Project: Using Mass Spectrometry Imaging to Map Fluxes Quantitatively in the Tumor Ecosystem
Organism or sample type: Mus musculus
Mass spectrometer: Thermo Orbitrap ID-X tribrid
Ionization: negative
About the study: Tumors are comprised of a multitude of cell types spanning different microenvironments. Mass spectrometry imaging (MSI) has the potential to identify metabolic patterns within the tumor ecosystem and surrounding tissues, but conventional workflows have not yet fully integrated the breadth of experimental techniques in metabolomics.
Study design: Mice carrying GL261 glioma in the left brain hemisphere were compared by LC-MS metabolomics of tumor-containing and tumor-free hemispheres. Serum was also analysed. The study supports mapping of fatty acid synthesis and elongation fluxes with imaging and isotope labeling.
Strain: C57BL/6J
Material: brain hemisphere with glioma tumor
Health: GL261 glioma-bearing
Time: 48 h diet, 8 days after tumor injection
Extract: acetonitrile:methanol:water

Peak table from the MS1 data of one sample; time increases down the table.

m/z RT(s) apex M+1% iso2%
608.804 840 1.9e3 - -
176.961 842 7.7e3 - -
564.840 842 2.6e3 - -
430.833 842 1.6e3 - -
191.020 844 1.6e4 - -
126.905 844 9.6e3 - -
166.957 844 3.3e3 - -
350.914 844 2.6e3 - -
74.025 844 2.5e3 - -
200.953 844 2.3e3 - -
215.937 844 1.9e3 - -
129.056 844 1.9e3 - -
630.786 844 1.5e3 - -
94.993 846 2.0e4 - -
374.879 846 1.3e4 - -
88.988 846 2.0e3 - -
120.972 846 1.9e3 - -
216.921 846 1.7e3 - -
96.960 846 1.5e3 - -
175.960 848 5.1e3 - -
74.994 848 2.3e3 - -
154.960 848 2.3e3 - -
191.020 850 1.5e4 - -
75.962 850 3.8e3 - -
494.844 850 1.7e3 - -
77.970 850 1.5e3 - -
130.051 850 1.5e3 - -
83.025 852 6.3e3 - -
92.025 852 4.6e3 - -
91.040 852 4.0e3 - -
85.029 852 3.7e3 - -
179.056 852 2.5e3 - -
162.982 852 2.2e3 - -
97.041 852 2.2e3 - -
99.926 852 1.8e3 - -
155.002 852 1.5e3 - -
96.960 854 2.5e3 - -
76.970 856 3.1e4 - -
86.025 856 1.5e3 - -
94.993 858 2.8e4 - -
